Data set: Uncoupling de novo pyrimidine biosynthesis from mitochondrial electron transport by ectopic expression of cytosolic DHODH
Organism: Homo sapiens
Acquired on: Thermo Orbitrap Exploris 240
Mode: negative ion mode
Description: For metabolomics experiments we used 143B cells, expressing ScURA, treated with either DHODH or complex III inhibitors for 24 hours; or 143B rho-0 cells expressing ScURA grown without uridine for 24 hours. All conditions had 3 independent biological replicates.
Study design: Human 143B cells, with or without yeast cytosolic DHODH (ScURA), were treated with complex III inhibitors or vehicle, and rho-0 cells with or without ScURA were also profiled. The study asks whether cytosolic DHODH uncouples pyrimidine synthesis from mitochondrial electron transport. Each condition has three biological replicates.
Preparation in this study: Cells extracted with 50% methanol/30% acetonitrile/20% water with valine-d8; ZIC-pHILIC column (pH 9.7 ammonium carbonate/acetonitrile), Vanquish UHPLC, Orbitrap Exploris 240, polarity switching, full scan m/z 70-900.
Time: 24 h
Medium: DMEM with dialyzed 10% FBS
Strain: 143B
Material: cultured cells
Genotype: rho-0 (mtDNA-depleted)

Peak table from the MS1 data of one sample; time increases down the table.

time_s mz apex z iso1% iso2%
934 544.813 1.7e5 - - -
934 560.786 1.6e5 - - -
934 450.810 1.3e5 - - -
935 216.925 1.3e5 - - -
936 494.814 2.7e5 - - -
937 102.056 2.1e5 - - -
937 98.967 1.2e5 - - -
938 226.863 4.2e5 - - -
938 297.243 2.0e5 - - -
938 157.087 1.8e5 - - -
939 380.851 4.0e5 - - -
939 260.880 2.3e5 - - -
940 258.913 9.7e5 - - -
940 61.000 6.6e5 - - -
940 269.249 1.7e5 - - -
940 128.035 1.3e5 - - -
940 470.796 1.2e5 - - -
941 478.840 2.6e5 - - -
941 658.776 1.6e5 - - -
942 236.931 7.4e5 - - -
942 78.959 5.4e5 - - -
942 143.071 2.4e5 - - -
942 582.769 1.3e5 - - -
942 476.804 1.1e5 - - -
943 218.921 3.4e5 - - -
943 462.796 1.9e5 - - -
944 274.887 4.9e5 - - -
945 438.848 4.2e5 - - -
945 614.812 2.5e5 - - -
945 234.894 2.2e5 - - -
946 212.913 4.8e5 - - -
946 668.741 1.7e5 - - -
946 166.994 1.2e5 - - -
947 100.986 6.7e5 - - -
947 116.929 5.7e5 - - -
947 460.830 1.5e5 - - -
948 94.990 2.1e5 - - -
949 60.986 4.3e5 - - -
949 432.840 4.2e5 - - -
949 636.794 2.5e5 - - -
949 184.961 2.3e5 - - -
949 586.822 1.6e5 - - -
949 185.155 1.2e5 - - -
951 630.786 2.8e5 - - -
951 424.853 1.9e5 - - -
951 249.885 1.6e5 - - -
951 199.000 1.6e5 - - -
951 674.750 1.5e5 - - -
952 74.025 1.9e5 - - -
953 83.025 6.2e5 - - -
953 106.041 3.8e5 - - -
953 84.009 2.5e5 - - -
954 416.866 5.8e5 - - -
954 454.822 3.1e5 - - -
955 592.830 3.9e5 - - -
957 88.040 8.1e4 - - -
958 253.217 2.9e5 - - -
958 252.905 2.0e5 - - -
958 143.071 1.5e5 - - -
960 410.858 4.1e5 - - -
960 237.134 3.3e5 - - -
960 608.804 2.3e5 - - -
961 60.986 5.3e5 - - -
961 388.876 2.5e5 - - -
961 281.161 1.6e5 - - -
961 410.849 1.5e5 - - -
962 61.006 2.0e5 - - -
963 60.995 6.9e5 - - -
963 78.959 4.1e5 - - -
963 131.071 1.3e5 - - -
964 61.000 5.9e5 - - -
964 199.000 1.3e5 - - -
965 249.885 2.1e5 - - -
965 184.968 1.2e5 - - -
966 586.822 2.3e5 - - -
967 122.968 1.6e5 - - -
967 94.993 1.6e5 - - -
968 86.975 5.6e5 - - -
968 176.961 3.0e5 - - -
968 83.025 7.9e5 - - -
968 106.041 7.8e5 - - -
968 248.887 1.5e5 - - -
968 185.155 1.4e5 - - -
969 82.030 1.5e5 - - -
969 165.041 1.2e5 - - -
970 257.240 2.9e5 - - -
972 226.864 3.8e5 - - -
972 102.056 1.9e5 - - -
973 234.936 2.3e5 - - -
973 199.134 1.6e5 - - -
973 94.990 1.1e5 - - -
975 394.884 8.3e5 - - -
975 90.971 1.8e5 - - -
975 274.886 1.4e5 - - -
976 407.838 1.1e5 - - -
977 85.029 2.2e5 - - -
977 269.249 2.1e5 - - -
977 281.161 1.7e5 - - -
977 410.849 1.4e5 - - -
978 351.923 1.0e5 - - -
979 94.992 1.8e5 - - -
979 388.867 1.8e5 - - -
979 184.961 1.4e5 - - -
979 86.025 1.3e5 - - -
980 129.056 2.8e5 - - -
981 78.959 3.7e5 - - -
981 226.865 2.9e5 - - -
981 117.019 2.1e5 - - -
982 83.025 7.4e5 - - -
982 106.041 4.7e5 - - -
982 68.014 4.4e5 - - -
982 256.918 1.8e5 - - -
982 548.854 1.3e5 - - -
983 90.971 2.1e5 - - -
983 112.986 6.0e5 - - -
984 94.992 2.0e5 - - -
984 285.271 1.5e5 - - -
985 249.885 2.6e5 - - -
987 216.925 2.5e5 - - -
988 191.020 2.7e5 - - -
988 185.118 2.3e5 - - -
988 88.040 1.3e5 - - -
991 116.929 4.9e5 - - -
991 406.839 1.9e5 - - -
993 199.134 1.5e5 - - -
993 647.838 1.5e5 - - -
994 86.025 9.7e4 - - -
995 143.108 1.2e5 - - -
997 175.960 2.6e5 - - -
997 131.071 1.8e5 - - -
997 570.836 1.5e5 - - -
997 143.071 1.6e5 - - -
998 153.285 7.8e4 - - -
999 116.929 6.8e5 - - -
999 374.878 3.3e5 - - -
999 275.882 1.6e5 - - -
1001 214.937 4.5e5 - - -
1001 352.924 1.6e5 - - -
1001 418.842 9.7e4 - - -
1002 230.914 2.7e5 - - -
1002 392.876 1.5e5 - - -
1002 184.961 1.4e5 - - -
1002 388.875 1.2e5 - - -
1002 102.056 1.2e5 - - -
1003 60.999 3.7e5 - - -
1003 84.009 2.1e5 - - -
1003 394.871 1.7e5 - - -
1003 270.215 1.0e5 - - -
1005 526.884 9.0e5 - - -
1005 768.794 2.4e5 - - -
1005 256.918 1.7e5 - - -
1005 89.043 1.6e5 - - -
1006 241.217 2.3e5 - - -
1007 272.924 3.2e5 - - -
1007 94.993 2.2e5 - - -
1007 248.887 2.0e5 - - -
1007 388.867 1.9e5 - - -
1007 636.848 1.7e5 - - -
1008 60.986 5.4e5 - - -
1008 746.812 3.7e5 - - -
1008 166.994 1.7e5 - - -
1009 60.999 6.1e5 - - -
1009 570.848 5.9e5 - - -
1009 68.014 1.8e5 - - -
1009 428.822 1.5e5 - - -
1010 396.860 1.9e5 - - -
1010 131.071 1.1e5 - - -
1011 87.009 2.5e5 - - -
1011 106.041 2.3e5 - - -
1011 702.848 1.6e5 - - -
1011 350.913 1.8e5 - - -
1011 255.237 1.6e5 - - -
1012 96.970 5.4e5 - - -
1012 97.041 1.2e5 - - -
1013 372.889 2.6e5 - - -
1014 89.024 5.4e5 - - -
1014 768.794 1.8e5 - - -
1015 234.923 2.5e5 - - -
1016 724.830 3.3e5 - - -
1016 254.929 1.1e5 - - -
1016 252.934 8.2e4 - - -
1017 281.161 1.6e5 - - -
1017 647.837 1.4e5 - - -
1017 570.836 1.4e5 - - -
1018 102.056 1.6e5 - - -
1018 386.044 1.1e5 - - -
1019 83.025 5.6e5 - - -
1019 106.041 5.0e5 - - -
1019 101.024 3.1e5 - - -
1019 109.041 2.8e5 - - -
1019 74.025 2.1e5 - - -
1019 199.134 1.7e5 - - -
1020 115.040 2.8e5 - - -
1020 98.967 1.8e5 - - -
1020 115.076 1.5e5 - - -
1021 352.924 1.2e5 - - -
1022 82.030 1.1e5 - - -
1023 87.045 2.5e5 - - -
1023 410.849 1.7e5 - - -
1024 746.812 3.7e5 - - -
